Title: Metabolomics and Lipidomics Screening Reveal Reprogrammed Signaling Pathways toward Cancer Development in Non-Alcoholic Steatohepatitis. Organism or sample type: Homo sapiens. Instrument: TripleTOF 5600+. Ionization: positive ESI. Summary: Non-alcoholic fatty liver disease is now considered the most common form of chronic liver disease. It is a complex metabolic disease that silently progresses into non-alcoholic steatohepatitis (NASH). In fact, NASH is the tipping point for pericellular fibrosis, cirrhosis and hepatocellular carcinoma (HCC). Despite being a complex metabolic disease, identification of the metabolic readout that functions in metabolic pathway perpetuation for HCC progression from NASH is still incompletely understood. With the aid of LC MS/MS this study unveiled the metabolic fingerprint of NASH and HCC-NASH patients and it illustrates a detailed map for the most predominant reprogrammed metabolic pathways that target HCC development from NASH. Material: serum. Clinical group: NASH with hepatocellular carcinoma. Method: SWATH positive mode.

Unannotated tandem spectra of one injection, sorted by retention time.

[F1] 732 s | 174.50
65.0383,268 / 73.0641,311 / 77.0387,255 / 84.9584,268 / 93.0687,418
105.0692,287 / 107.0506,257 / 120.0809,283 / 121.0285,342 / 121.0948,329
122.0671,182 / 123.1177,483 / 135.0454,530 / 135.1062,578 / 141.0673,184
145.0671,211 / 149.0219,1000 / 152.0630,216 / 157.0981,362 / 158.0826,310
159.0729,209 / 162.1129,618 / 163.0400,185 / 163.1244,369 / 164.1431,264
167.0736,266 / 170.0979,430 / 171.1051,445

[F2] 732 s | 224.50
55.0534,180 / 69.0686,112 / 79.0533,84 / 81.0684,152 / 83.0855,149
91.0529,89 / 93.0686,109 / 95.0843,167 / 97.1005,95 / 107.0843,120
121.0989,153 / 125.0931,115 / 129.0676,84 / 131.0822,104 / 145.0989,108
149.0207,268 / 159.0647,110 / 163.1458,342 / 173.1289,121 / 180.1729,585
181.1592,350 / 185.1192,92 / 198.1851,126 / 205.1567,234 / 208.1687,1000
209.1176,122 / 209.1673,269 / 220.1801,118

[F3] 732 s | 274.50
57.0685,20 / 121.0272,39 / 147.0788,22 / 149.0217,1000 / 150.0251,94
151.0259,22 / 161.0918,21 / 165.0508,23 / 177.1231,22 / 179.0708,36
181.0886,23 / 193.0930,27 / 195.1044,21 / 201.0443,26 / 205.0871,59
213.1441,24 / 217.1116,22 / 221.1192,25 / 221.1572,20 / 237.1504,23
241.1036,26 / 244.0432,24 / 255.1564,21 / 263.0988,31 / 266.1701,171
267.1724,35 / 270.2778,35 / 271.1367,21

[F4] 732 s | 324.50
85.0282,298 / 135.1154,35 / 144.0990,34 / 210.0927,62 / 212.0956,97
226.0758,43 / 227.1183,161 / 240.0894,66 / 241.0965,203 / 255.1144,453
255.1573,113 / 256.1190,77 / 269.1274,95 / 283.1080,556 / 284.1120,111
287.1386,103 / 297.1233,146 / 298.1254,34 / 299.1343,55 / 301.1243,42
311.1272,34 / 312.2187,34 / 314.2326,1000 / 315.1343,586 / 315.2376,166
316.1364,180 / 316.2350,44 / 317.1350,43

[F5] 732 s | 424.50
112.8945,145 / 149.0287,111 / 185.1167,403 / 203.1330,105 / 241.1544,123
255.1979,117 / 265.1710,120 / 271.1432,113 / 295.0979,156 / 321.2475,112
337.2484,266 / 339.2647,162 / 341.0196,125 / 355.2641,118 / 399.2430,147
399.3488,136 / 401.1127,188 / 402.2754,125 / 403.1040,160 / 405.1336,171
405.1753,109 / 406.2817,137 / 412.2827,896 / 413.2979,325 / 414.2957,1000
415.1837,210 / 415.2974,302 / 418.2713,139

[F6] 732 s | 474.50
147.0657,172 / 209.1162,604 / 226.1799,239 / 251.1293,1000 / 269.1317,261
341.0180,553 / 342.0185,263 / 358.1507,371 / 359.1623,809 / 369.1249,179
412.2895,172 / 429.0901,465 / 430.0893,185 / 430.2907,260 / 431.0832,189
445.1238,540 / 446.1254,278 / 447.1202,202 / 452.2779,297 / 456.3367,185
457.1847,217 / 462.1464,209 / 462.2726,218 / 463.2713,233 / 465.3246,232
467.1950,174 / 468.2599,234 / 470.2891,174

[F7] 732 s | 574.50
299.1401,744 / 355.2658,361 / 356.2919,578 / 357.2845,660 / 373.2757,423
374.3040,432 / 412.2884,821 / 414.2905,411 / 430.2968,510 / 448.3044,706
551.2653,1000 / 551.5027,360 / 552.2593,691 / 553.2350,373 / 554.3209,383
557.3307,386 / 558.3597,348 / 559.2796,464 / 562.2105,360 / 562.3090,348
563.2681,414 / 564.2900,816 / 565.3185,727 / 566.3190,455 / 568.3350,416
569.2467,391 / 570.2767,417 / 571.2496,353

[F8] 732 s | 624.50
266.1741,36 / 321.2561,31 / 339.2696,92 / 355.0708,89 / 369.1373,51
385.1166,48 / 414.3015,1000 / 415.3047,305 / 416.3051,61 / 432.3116,673
433.3162,212 / 434.3171,44 / 450.3233,380 / 451.3297,135 / 452.3263,33
472.3049,86 / 590.3329,160 / 591.3414,62 / 602.3130,37 / 605.3038,74
606.3160,48 / 607.2852,59 / 608.3464,178 / 609.3447,93 / 610.1866,142
611.1893,68 / 612.1829,60 / 616.3640,78

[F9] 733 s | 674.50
315.0982,27 / 315.1381,22 / 333.1116,32 / 488.2743,105 / 489.2794,35
529.2042,46 / 629.2227,25 / 647.2419,37 / 650.3268,75 / 651.3324,119
652.3322,54 / 653.3209,53 / 655.3165,30 / 657.2370,35 / 658.2534,31
660.4127,42 / 661.2800,48 / 663.2769,60 / 664.3077,1000 / 665.3123,487
666.3098,194 / 667.3280,141 / 668.2826,32 / 668.3463,29 / 669.2535,30
669.3466,22 / 671.3154,26 / 672.3142,27

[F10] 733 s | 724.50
229.1452,147 / 299.1383,121 / 369.1433,298 / 385.1159,368 / 499.1113,250
515.1012,130 / 526.2299,156 / 692.1644,146 / 694.1559,144 / 701.2289,188
702.2640,529 / 703.2142,1000 / 704.2166,259 / 704.4505,277 / 705.1940,112
705.2520,375 / 708.1467,114 / 708.2606,198 / 709.3612,115 / 710.1558,701
711.1654,254 / 711.3553,117 / 712.1633,398 / 713.3439,114 / 717.2661,240
719.2278,163 / 721.2150,502 / 722.2240,259

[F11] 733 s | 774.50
414.3007,180 / 432.3054,194 / 731.6889,765 / 732.6890,142 / 752.3322,161
753.4063,143 / 755.3696,321 / 758.2334,187 / 759.2242,187 / 760.1997,126
761.2188,126 / 762.2126,144 / 763.1885,131 / 763.3015,148 / 763.3638,166
764.1129,420 / 765.3714,353 / 766.1217,227 / 766.3664,188 / 767.1213,127
767.3668,166 / 768.1309,162 / 768.3759,153 / 769.3114,189 / 769.3937,1000
770.3942,368 / 771.4055,219 / 772.4039,141

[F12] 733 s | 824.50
389.1602,304 / 432.3073,348 / 731.6820,288 / 777.6993,660 / 788.4341,355
801.3661,358 / 801.9262,312 / 802.4510,301 / 805.3862,370 / 805.4368,324
806.4351,438 / 807.0367,368 / 807.4661,417 / 808.4344,476 / 809.3973,848
810.3900,1000 / 811.3965,556 / 812.3634,463 / 815.4050,268 / 815.7252,301
816.1680,291 / 816.3292,278 / 818.9699,373 / 819.4078,419 / 820.4646,351
821.2539,315 / 821.4915,279 / 822.3201,361
